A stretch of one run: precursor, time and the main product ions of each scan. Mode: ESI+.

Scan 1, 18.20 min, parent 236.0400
(97.007 | 169)
(125.002 | 375)
(125.016 | 67)
(132.994 | 79)
(135.938 | 70)
(148.985 | 93)
(149.984 | 91)
(152.998 | 85)
(153.954 | 169)
(158.973 | 226)
(161.982 | 72)
(162.975 | 67)
(164.985 | 105)
(168.980 | 97)
(174.989 | 149)
(176.987 | 999)
(177.980 | 224)
(178.987 | 95)
(179.006 | 103)
(186.990 | 73)
(194.990 | 173)
(194.996 | 173)

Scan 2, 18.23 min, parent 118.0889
(83.958 | 47)
(113.963 | 159)
(116.049 | 80)
(118.086 | 999)

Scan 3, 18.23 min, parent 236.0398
(105.071 | 74)
(125.003 | 567)
(125.032 | 84)
(125.954 | 99)
(135.944 | 113)
(136.951 | 158)
(148.990 | 136)
(151.974 | 74)
(153.956 | 284)
(161.132 | 86)
(165.031 | 195)
(175.018 | 148)
(176.984 | 999)
(177.021 | 123)
(177.052 | 86)
(193.026 | 180)
(193.061 | 84)
(194.997 | 294)
(198.928 | 74)
(199.999 | 276)
(211.021 | 106)
(217.987 | 76)

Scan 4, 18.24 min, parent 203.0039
(72.944 | 210)
(84.083 | 204)
(95.055 | 160)
(100.973 | 166)
(113.970 | 154)
(116.966 | 179)
(120.960 | 166)
(124.074 | 179)
(130.969 | 148)
(131.975 | 364)
(132.975 | 450)
(133.001 | 302)
(136.953 | 999)
(136.991 | 166)
(137.137 | 327)
(154.968 | 240)
(159.969 | 278)
(160.969 | 154)
(162.966 | 148)
(165.034 | 197)
(174.981 | 154)
(195.997 | 185)

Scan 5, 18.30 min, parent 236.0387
(90.947 | 253)
(125.002 | 516)
(134.978 | 118)
(135.970 | 227)
(136.954 | 147)
(143.015 | 125)
(148.988 | 128)
(150.947 | 112)
(152.994 | 102)
(153.959 | 221)
(154.963 | 288)
(175.997 | 99)
(176.983 | 999)
(178.001 | 195)
(190.018 | 99)
(193.010 | 99)
(193.030 | 480)
(194.033 | 179)
(194.991 | 487)
(196.003 | 128)
(196.992 | 99)
(234.221 | 118)

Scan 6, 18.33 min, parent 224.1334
(77.035 | 186)
(77.043 | 203)
(89.039 | 181)
(91.054 | 474)
(91.062 | 192)
(93.069 | 999)
(94.075 | 169)
(103.055 | 192)
(121.066 | 401)
(122.085 | 141)
(130.981 | 169)
(135.045 | 322)
(143.980 | 198)
(149.021 | 169)
(165.057 | 999)
(165.071 | 147)
(165.086 | 333)
(166.046 | 181)
(166.062 | 463)
(196.975 | 158)
(197.007 | 175)
(212.940 | 175)

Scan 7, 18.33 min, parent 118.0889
(79.975 | 35)
(90.903 | 99)
(90.948 | 119)
(92.930 | 35)
(115.971 | 143)
(118.088 | 999)

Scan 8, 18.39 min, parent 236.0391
(90.950 | 162)
(106.998 | 114)
(125.003 | 265)
(132.998 | 152)
(135.944 | 165)
(136.957 | 190)
(153.959 | 362)
(156.008 | 110)
(162.970 | 172)
(165.992 | 162)
(175.018 | 317)
(176.982 | 999)
(177.983 | 196)
(178.985 | 107)
(183.119 | 110)
(189.949 | 131)
(190.993 | 121)
(193.029 | 293)
(193.059 | 110)
(193.987 | 203)
(194.994 | 523)
(203.984 | 107)

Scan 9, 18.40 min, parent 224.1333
(79.052 | 149)
(91.054 | 604)
(93.071 | 838)
(94.074 | 350)
(119.049 | 109)
(120.057 | 294)
(121.062 | 242)
(121.065 | 362)
(122.067 | 254)
(122.079 | 242)
(128.964 | 109)
(133.973 | 141)
(135.042 | 121)
(139.987 | 129)
(149.022 | 471)
(158.051 | 125)
(159.974 | 125)
(165.054 | 999)
(178.117 | 149)
(181.032 | 133)
(181.049 | 121)
(204.000 | 145)

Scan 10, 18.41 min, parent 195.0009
(106.947 | 198)
(106.994 | 206)
(107.042 | 478)
(107.050 | 999)
(109.957 | 184)
(110.018 | 184)
(131.976 | 198)
(132.993 | 169)
(135.027 | 228)
(135.046 | 742)
(135.058 | 132)
(138.061 | 213)
(138.070 | 169)
(139.071 | 353)
(150.975 | 184)
(154.997 | 220)
(172.974 | 154)
(174.146 | 132)
(188.921 | 228)

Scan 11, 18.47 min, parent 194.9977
(104.960 | 124)
(107.050 | 60)
(116.024 | 37)
(119.962 | 129)
(131.975 | 161)
(133.101 | 147)
(135.044 | 999)
(135.067 | 97)
(140.920 | 110)
(140.952 | 92)
(153.954 | 115)
(164.987 | 161)
(176.997 | 175)
(178.005 | 134)
(186.940 | 106)

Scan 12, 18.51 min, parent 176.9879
(91.055 | 258)
(91.958 | 258)
(93.067 | 293)
(100.971 | 474)
(108.960 | 276)
(125.003 | 568)
(131.976 | 224)
(132.991 | 250)
(136.013 | 293)
(137.041 | 465)
(137.052 | 198)
(137.072 | 224)
(138.058 | 190)
(139.027 | 276)
(145.974 | 224)
(148.985 | 999)
(148.999 | 250)
(150.983 | 198)
(154.966 | 198)
(157.986 | 267)
(164.987 | 215)
(174.026 | 250)

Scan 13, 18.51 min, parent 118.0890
(90.061 | 35)
(90.947 | 109)
(105.038 | 105)
(113.962 | 53)
(114.968 | 91)
(118.088 | 999)

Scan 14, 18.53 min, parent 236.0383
(89.939 | 89)
(90.948 | 160)
(97.008 | 185)
(100.969 | 97)
(114.988 | 105)
(117.958 | 130)
(125.001 | 476)
(131.950 | 97)
(132.993 | 133)
(135.969 | 160)
(136.955 | 246)
(152.997 | 166)
(153.956 | 91)
(164.987 | 89)
(176.985 | 999)
(177.004 | 147)
(180.989 | 100)
(190.998 | 130)
(193.026 | 396)
(194.998 | 506)
(214.018 | 91)
(226.890 | 89)

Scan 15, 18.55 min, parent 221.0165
(90.042 | 300)
(93.069 | 275)
(107.974 | 241)
(119.053 | 241)
(125.959 | 458)
(130.976 | 241)
(134.974 | 250)
(135.941 | 450)
(136.955 | 999)
(137.005 | 266)
(153.957 | 758)
(154.955 | 258)
(159.975 | 391)
(165.016 | 275)
(165.032 | 258)
(169.040 | 250)
(176.983 | 275)
(178.972 | 450)
(178.985 | 500)
(182.982 | 250)
(189.026 | 258)
(192.991 | 300)

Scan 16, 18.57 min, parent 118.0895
(90.950 | 657)
(98.993 | 184)
(110.014 | 788)
(112.053 | 999)
(113.964 | 631)

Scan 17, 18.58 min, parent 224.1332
(78.996 | 66)
(79.058 | 90)
(84.957 | 59)
(91.055 | 120)
(91.938 | 76)
(93.069 | 383)
(95.053 | 115)
(97.004 | 73)
(109.031 | 68)
(119.049 | 56)
(120.059 | 95)
(121.066 | 166)
(125.005 | 66)
(135.042 | 59)
(136.952 | 64)
(148.960 | 68)
(149.055 | 64)
(149.965 | 61)
(165.055 | 999)
(165.087 | 115)
(182.924 | 56)
(183.123 | 61)

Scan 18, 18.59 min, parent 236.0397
(77.041 | 114)
(97.005 | 260)
(106.993 | 107)
(125.001 | 310)
(126.008 | 125)
(148.016 | 118)
(152.998 | 200)
(153.969 | 107)
(162.972 | 111)
(164.982 | 189)
(167.000 | 296)
(173.079 | 114)
(175.021 | 143)
(176.984 | 999)
(177.000 | 300)
(177.997 | 111)
(193.029 | 510)
(194.997 | 146)
(195.015 | 221)
(195.029 | 111)
(195.990 | 121)
(211.938 | 114)

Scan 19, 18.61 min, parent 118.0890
(83.930 | 101)
(105.046 | 98)
(114.041 | 108)
(118.086 | 999)

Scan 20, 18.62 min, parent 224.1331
(79.058 | 162)
(91.055 | 290)
(93.069 | 233)
(94.071 | 60)
(102.046 | 73)
(103.054 | 89)
(106.996 | 92)
(107.970 | 68)
(119.044 | 73)
(121.063 | 455)
(122.066 | 73)
(125.003 | 73)
(135.042 | 97)
(144.074 | 68)
(144.979 | 62)
(151.024 | 79)
(165.053 | 999)
(177.989 | 62)
(181.039 | 73)
(196.977 | 138)
(219.873 | 62)
(219.946 | 68)

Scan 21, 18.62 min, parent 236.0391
(97.010 | 185)
(106.994 | 196)
(107.907 | 112)
(125.001 | 667)
(133.950 | 108)
(135.972 | 115)
(143.011 | 178)
(147.014 | 129)
(148.020 | 105)
(153.956 | 283)
(153.965 | 122)
(158.030 | 101)
(161.111 | 98)
(166.995 | 203)
(174.985 | 98)
(176.989 | 999)
(177.990 | 318)
(180.981 | 115)
(193.026 | 325)
(194.954 | 101)
(194.997 | 486)
(195.040 | 108)

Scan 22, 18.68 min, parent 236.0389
(77.966 | 80)
(90.948 | 126)
(106.993 | 78)
(125.003 | 220)
(125.016 | 155)
(135.968 | 161)
(136.957 | 80)
(145.971 | 78)
(148.019 | 131)
(152.996 | 155)
(153.955 | 193)
(161.978 | 142)
(167.000 | 80)
(175.019 | 75)
(176.985 | 999)
(177.010 | 80)
(193.029 | 372)
(194.994 | 485)
(203.000 | 86)
(209.011 | 88)
(219.032 | 96)
(226.022 | 83)

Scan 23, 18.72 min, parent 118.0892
(104.018 | 113)
(105.048 | 106)
(111.987 | 76)
(113.965 | 73)
(118.087 | 999)

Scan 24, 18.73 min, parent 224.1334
(72.938 | 73)
(77.037 | 89)
(88.969 | 86)
(91.054 | 423)
(92.060 | 86)
(93.070 | 816)
(99.004 | 89)
(103.053 | 191)
(119.047 | 189)
(119.055 | 127)
(120.057 | 167)
(120.938 | 81)
(121.066 | 474)
(122.065 | 194)
(152.989 | 75)
(164.044 | 92)
(165.055 | 999)
(178.123 | 94)
(178.948 | 89)
(183.923 | 81)
(206.082 | 92)
(224.131 | 657)

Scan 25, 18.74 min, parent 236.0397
(89.973 | 145)
(90.949 | 290)
(106.975 | 140)
(125.001 | 300)
(130.997 | 150)
(135.945 | 265)
(136.954 | 215)
(148.989 | 270)
(150.979 | 150)
(151.961 | 270)
(153.011 | 330)
(153.957 | 370)
(153.977 | 170)
(158.973 | 564)
(176.986 | 864)
(177.006 | 245)
(178.991 | 145)
(193.027 | 999)
(194.993 | 509)
(195.009 | 160)
(209.012 | 165)
(218.009 | 145)

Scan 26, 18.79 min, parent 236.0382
(95.086 | 196)
(97.012 | 251)
(111.044 | 132)
(118.943 | 111)
(125.002 | 353)
(130.978 | 140)
(132.994 | 187)
(133.013 | 128)
(135.970 | 119)
(151.960 | 132)
(152.995 | 238)
(158.971 | 315)
(165.012 | 119)
(176.983 | 999)
(178.968 | 119)
(178.985 | 111)
(180.985 | 119)
(193.027 | 591)
(194.984 | 123)
(194.996 | 349)
(200.003 | 119)
(221.014 | 115)

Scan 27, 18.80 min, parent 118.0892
(92.048 | 807)
(96.010 | 999)

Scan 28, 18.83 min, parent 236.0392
(91.055 | 156)
(99.018 | 151)
(100.976 | 146)
(107.009 | 141)
(107.978 | 161)
(118.943 | 219)
(125.001 | 999)
(125.010 | 312)
(134.990 | 146)
(148.987 | 258)
(153.000 | 239)
(161.987 | 268)
(168.985 | 156)
(172.037 | 214)
(175.020 | 331)
(176.974 | 219)
(176.985 | 950)
(190.927 | 146)
(193.018 | 166)
(193.032 | 263)
(194.994 | 346)
(195.997 | 283)

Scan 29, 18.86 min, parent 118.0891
(86.904 | 52)
(93.051 | 64)
(99.042 | 61)
(105.038 | 85)
(113.967 | 61)
(118.086 | 999)

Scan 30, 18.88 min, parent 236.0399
(89.958 | 136)
(97.007 | 214)
(102.953 | 94)
(117.070 | 101)
(118.944 | 107)
(125.003 | 367)
(132.993 | 140)
(135.969 | 240)
(136.957 | 110)
(148.986 | 191)
(153.012 | 123)
(153.957 | 331)
(154.964 | 101)
(176.988 | 999)
(177.985 | 114)
(180.981 | 120)
(181.985 | 107)
(189.039 | 117)
(190.961 | 140)
(193.024 | 373)
(194.994 | 392)
(195.994 | 143)

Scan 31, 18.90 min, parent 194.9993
(93.061 | 172)
(106.996 | 190)
(107.049 | 251)
(118.939 | 233)
(122.075 | 135)
(122.126 | 49)
(123.038 | 110)
(123.954 | 116)
(135.044 | 999)
(135.076 | 104)
(136.061 | 55)
(138.067 | 159)
(152.983 | 92)
(154.009 | 135)
(154.976 | 215)
(157.000 | 184)
(166.027 | 123)
(171.042 | 184)
(176.076 | 159)

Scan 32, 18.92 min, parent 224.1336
(79.055 | 129)
(91.055 | 647)
(93.069 | 476)
(94.073 | 99)
(95.048 | 330)
(103.051 | 120)
(106.996 | 99)
(109.090 | 146)
(119.053 | 94)
(121.064 | 922)
(131.959 | 103)
(135.042 | 103)
(136.955 | 111)
(149.031 | 137)
(149.042 | 120)
(165.010 | 133)
(165.054 | 999)
(165.066 | 326)
(166.060 | 287)
(169.044 | 124)
(178.999 | 94)
(200.931 | 137)

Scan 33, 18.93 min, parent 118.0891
(88.927 | 62)
(92.049 | 110)
(107.953 | 59)
(113.969 | 88)
(118.088 | 999)

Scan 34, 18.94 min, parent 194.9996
(83.927 | 217)
(107.046 | 405)
(107.049 | 573)
(110.072 | 230)
(123.056 | 245)
(125.000 | 168)
(132.995 | 168)
(135.049 | 999)
(135.968 | 91)
(136.043 | 203)
(136.950 | 189)
(138.068 | 412)
(138.079 | 210)
(138.958 | 91)
(148.135 | 140)
(148.891 | 70)
(155.010 | 182)
(167.062 | 210)
(177.052 | 217)
(188.084 | 49)
(190.965 | 189)

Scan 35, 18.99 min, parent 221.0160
(89.039 | 171)
(90.947 | 274)
(91.055 | 171)
(113.969 | 177)
(118.038 | 188)
(119.041 | 188)
(130.985 | 166)
(131.975 | 285)
(135.947 | 171)
(136.952 | 657)
(144.959 | 223)
(153.030 | 171)
(153.957 | 999)
(154.965 | 223)
(159.967 | 285)
(165.055 | 240)
(165.993 | 194)
(173.028 | 171)
(176.980 | 342)
(177.059 | 171)
(196.997 | 183)
(204.956 | 177)

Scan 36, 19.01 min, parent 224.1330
(89.039 | 95)
(91.054 | 773)
(93.069 | 740)
(95.085 | 87)
(97.028 | 98)
(103.055 | 233)
(107.047 | 131)
(109.064 | 120)
(119.046 | 91)
(120.052 | 87)
(121.065 | 999)
(122.072 | 87)
(149.021 | 179)
(155.970 | 91)
(165.054 | 974)
(178.074 | 98)
(187.139 | 95)
(187.965 | 102)
(198.916 | 98)
(212.884 | 117)
(220.983 | 113)
(224.130 | 777)

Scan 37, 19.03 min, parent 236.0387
(90.947 | 199)
(97.005 | 248)
(125.005 | 695)
(132.992 | 203)
(136.953 | 173)
(136.965 | 173)
(144.981 | 135)
(152.994 | 143)
(153.956 | 353)
(153.979 | 116)
(158.973 | 199)
(161.980 | 131)
(162.972 | 165)
(163.974 | 113)
(175.019 | 237)
(176.981 | 999)
(179.144 | 113)
(190.086 | 128)
(193.034 | 259)
(193.069 | 120)
(194.996 | 154)
(211.931 | 135)

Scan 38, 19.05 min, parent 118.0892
(72.940 | 605)
(76.932 | 789)
(99.012 | 999)
(99.051 | 237)
(103.061 | 631)
(109.958 | 605)
(111.984 | 579)

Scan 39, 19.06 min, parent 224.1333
(79.053 | 168)
(91.055 | 324)
(92.064 | 99)
(93.072 | 454)
(95.045 | 137)
(119.049 | 122)
(121.064 | 332)
(122.068 | 130)
(122.973 | 103)
(125.001 | 122)
(127.067 | 99)
(135.044 | 137)
(135.095 | 99)
(149.024 | 217)
(155.972 | 141)
(157.980 | 111)
(164.042 | 103)
(165.053 | 804)
(194.094 | 107)
(207.207 | 122)
(222.120 | 99)
(224.129 | 999)

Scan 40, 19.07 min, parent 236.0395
(97.008 | 103)
(106.988 | 184)
(113.961 | 120)
(124.999 | 171)
(125.003 | 242)
(132.971 | 213)
(132.994 | 181)
(134.969 | 97)
(137.015 | 100)
(143.025 | 100)
(148.992 | 145)
(149.997 | 133)
(153.963 | 97)
(154.959 | 103)
(158.005 | 100)
(161.146 | 123)
(162.972 | 107)
(167.973 | 103)
(176.987 | 999)
(193.036 | 362)
(194.995 | 482)
(196.993 | 152)

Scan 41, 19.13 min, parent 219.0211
(102.970 | 156)
(103.054 | 96)
(114.984 | 119)
(118.944 | 122)
(125.960 | 109)
(130.965 | 91)
(132.996 | 374)
(134.972 | 122)
(135.956 | 104)
(136.958 | 441)
(146.971 | 122)
(148.988 | 358)
(149.988 | 148)
(153.946 | 132)
(153.955 | 189)
(153.965 | 158)
(154.963 | 125)
(167.000 | 135)
(176.986 | 999)
(178.987 | 158)
(194.993 | 470)
(195.999 | 150)

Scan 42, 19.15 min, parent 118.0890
(105.037 | 171)
(105.051 | 111)
(108.956 | 77)
(111.144 | 38)
(118.088 | 999)

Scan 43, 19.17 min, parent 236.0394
(106.992 | 307)
(125.002 | 843)
(132.995 | 358)
(134.974 | 120)
(135.945 | 117)
(135.969 | 218)
(136.957 | 124)
(148.978 | 190)
(153.002 | 206)
(153.040 | 132)
(153.958 | 229)
(162.971 | 288)
(165.036 | 264)
(174.993 | 117)
(175.023 | 120)
(176.984 | 999)
(177.954 | 117)
(178.968 | 183)
(179.001 | 140)
(194.992 | 307)
(198.003 | 120)
(216.052 | 152)

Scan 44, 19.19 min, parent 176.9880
(120.970 | 55)
(123.027 | 86)
(125.969 | 172)
(131.977 | 414)
(133.007 | 133)
(137.041 | 999)
(148.994 | 562)
(150.992 | 180)
(161.021 | 203)

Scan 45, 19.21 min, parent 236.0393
(78.999 | 102)
(97.017 | 95)
(114.126 | 119)
(120.958 | 98)
(125.003 | 687)
(135.943 | 105)
(135.965 | 105)
(136.951 | 146)
(148.989 | 311)
(152.997 | 311)
(153.954 | 156)
(158.965 | 102)
(158.975 | 108)
(173.030 | 108)
(176.987 | 999)
(177.870 | 108)
(180.983 | 122)
(193.030 | 271)
(194.993 | 352)
(195.044 | 105)
(201.007 | 166)
(205.009 | 98)

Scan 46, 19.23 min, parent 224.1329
(89.036 | 89)
(91.053 | 512)
(91.068 | 130)
(93.070 | 632)
(94.072 | 104)
(94.083 | 70)
(107.051 | 65)
(121.066 | 256)
(122.068 | 65)
(124.974 | 80)
(135.047 | 87)
(136.952 | 130)
(149.036 | 113)
(151.022 | 70)
(155.982 | 70)
(159.969 | 92)
(163.079 | 104)
(165.055 | 999)
(165.070 | 326)
(178.122 | 113)
(203.015 | 65)
(222.158 | 70)

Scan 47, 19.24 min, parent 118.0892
(72.941 | 204)
(93.101 | 66)
(111.992 | 151)
(113.964 | 223)
(118.088 | 999)

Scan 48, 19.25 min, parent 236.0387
(89.939 | 123)
(107.951 | 127)
(125.001 | 999)
(125.013 | 148)
(133.943 | 160)
(135.969 | 210)
(152.996 | 329)
(153.012 | 247)
(161.988 | 403)
(175.015 | 222)
(176.015 | 144)
(176.983 | 711)
(177.003 | 312)
(177.032 | 140)
(177.988 | 160)
(193.984 | 144)
(194.971 | 127)
(194.986 | 251)
(197.012 | 127)
(203.006 | 123)
(215.941 | 136)
(218.023 | 123)

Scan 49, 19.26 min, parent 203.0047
(86.955 | 155)
(91.053 | 188)
(100.968 | 144)
(103.057 | 144)
(103.954 | 138)
(115.968 | 182)
(125.960 | 177)
(130.965 | 144)
(132.989 | 270)
(136.953 | 999)
(137.058 | 210)
(138.993 | 149)
(146.960 | 155)
(147.973 | 177)
(149.994 | 304)
(150.008 | 138)
(163.046 | 155)
(163.972 | 188)
(163.989 | 171)
(171.999 | 166)
(177.976 | 199)
(181.053 | 149)

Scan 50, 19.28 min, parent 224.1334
(79.056 | 271)
(90.045 | 113)
(91.055 | 966)
(93.070 | 944)
(94.076 | 121)
(107.050 | 102)
(111.082 | 106)
(119.049 | 110)
(119.061 | 91)
(121.065 | 304)
(123.968 | 121)
(134.976 | 121)
(137.058 | 121)
(149.021 | 194)
(150.029 | 102)
(154.959 | 102)
(165.055 | 999)
(165.083 | 91)
(166.080 | 99)
(169.947 | 91)
(196.973 | 245)
(224.137 | 399)

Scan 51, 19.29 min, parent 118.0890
(87.109 | 155)
(90.948 | 132)
(91.053 | 132)
(118.089 | 999)

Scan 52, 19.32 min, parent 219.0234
(90.947 | 181)
(100.970 | 265)
(118.942 | 185)
(120.958 | 111)
(131.980 | 125)
(132.965 | 122)
(132.995 | 376)
(134.002 | 167)
(136.955 | 160)
(148.988 | 950)
(153.954 | 334)
(154.966 | 185)
(158.968 | 198)
(176.952 | 139)
(176.985 | 999)
(177.020 | 122)
(177.984 | 178)
(177.994 | 390)
(194.991 | 519)
(200.027 | 115)
(201.113 | 118)
(207.935 | 125)

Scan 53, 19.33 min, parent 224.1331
(77.037 | 102)
(78.998 | 106)
(79.066 | 114)
(84.957 | 140)
(91.055 | 999)
(91.065 | 204)
(93.069 | 749)
(97.008 | 155)
(102.048 | 132)
(116.969 | 110)
(119.048 | 102)
(121.064 | 749)
(121.082 | 114)
(163.034 | 227)
(164.042 | 129)
(165.055 | 734)
(165.083 | 197)
(167.014 | 121)
(167.121 | 102)
(169.102 | 117)
(178.124 | 98)
(179.013 | 102)

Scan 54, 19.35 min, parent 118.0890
(82.061 | 24)
(96.041 | 126)
(99.945 | 63)
(114.044 | 87)
(114.961 | 28)
(118.086 | 999)

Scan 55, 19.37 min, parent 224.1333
(77.006 | 76)
(79.054 | 90)
(85.029 | 99)
(91.059 | 593)
(93.070 | 539)
(94.078 | 76)
(95.046 | 87)
(119.047 | 299)
(121.066 | 514)
(145.010 | 68)
(149.023 | 85)
(149.038 | 99)
(149.957 | 79)
(158.992 | 99)
(165.055 | 999)
(166.056 | 164)
(167.048 | 82)
(178.156 | 73)
(181.049 | 71)
(196.932 | 113)
(201.921 | 90)
(208.102 | 71)

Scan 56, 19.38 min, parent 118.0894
(70.138 | 166)
(84.561 | 194)
(85.231 | 333)
(111.982 | 916)
(114.042 | 999)

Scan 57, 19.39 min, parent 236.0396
(107.009 | 101)
(117.956 | 92)
(122.006 | 78)
(125.001 | 856)
(132.997 | 137)
(135.967 | 174)
(139.014 | 78)
(148.992 | 84)
(150.998 | 90)
(152.997 | 274)
(153.950 | 160)
(153.979 | 81)
(161.959 | 84)
(161.984 | 84)
(175.036 | 104)
(176.986 | 999)
(183.961 | 95)
(191.048 | 78)
(193.029 | 151)
(193.041 | 160)
(194.999 | 341)
(218.066 | 90)

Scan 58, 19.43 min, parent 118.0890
(96.118 | 72)
(113.965 | 57)
(118.087 | 999)

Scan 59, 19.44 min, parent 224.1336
(81.034 | 69)
(89.044 | 66)
(91.054 | 579)
(91.067 | 110)
(93.068 | 128)
(93.076 | 137)
(94.041 | 60)
(94.074 | 53)
(107.050 | 60)
(119.048 | 92)
(121.065 | 316)
(122.036 | 60)
(122.075 | 87)
(125.096 | 73)
(139.072 | 60)
(165.056 | 999)
(165.074 | 206)
(166.063 | 119)
(166.080 | 55)
(197.018 | 71)
(200.950 | 62)
(200.968 | 64)

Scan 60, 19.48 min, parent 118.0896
(75.961 | 34)
(91.083 | 30)
(92.046 | 30)
(105.039 | 290)
(118.086 | 999)

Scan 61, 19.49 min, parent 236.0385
(97.007 | 165)
(114.986 | 144)
(115.052 | 107)
(121.037 | 89)
(125.001 | 999)
(135.115 | 129)
(135.943 | 144)
(135.970 | 187)
(148.960 | 95)
(148.991 | 193)
(153.959 | 169)
(158.961 | 107)
(167.050 | 95)
(171.022 | 92)
(176.983 | 882)
(177.985 | 101)
(188.002 | 92)
(193.030 | 291)
(193.987 | 239)
(194.992 | 156)
(195.046 | 141)
(205.029 | 107)

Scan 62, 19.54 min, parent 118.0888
(87.008 | 115)
(105.038 | 115)
(113.964 | 77)
(114.041 | 90)
(118.087 | 999)

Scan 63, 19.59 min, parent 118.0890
(92.061 | 91)
(96.035 | 178)
(96.526 | 149)
(109.520 | 111)
(118.086 | 999)
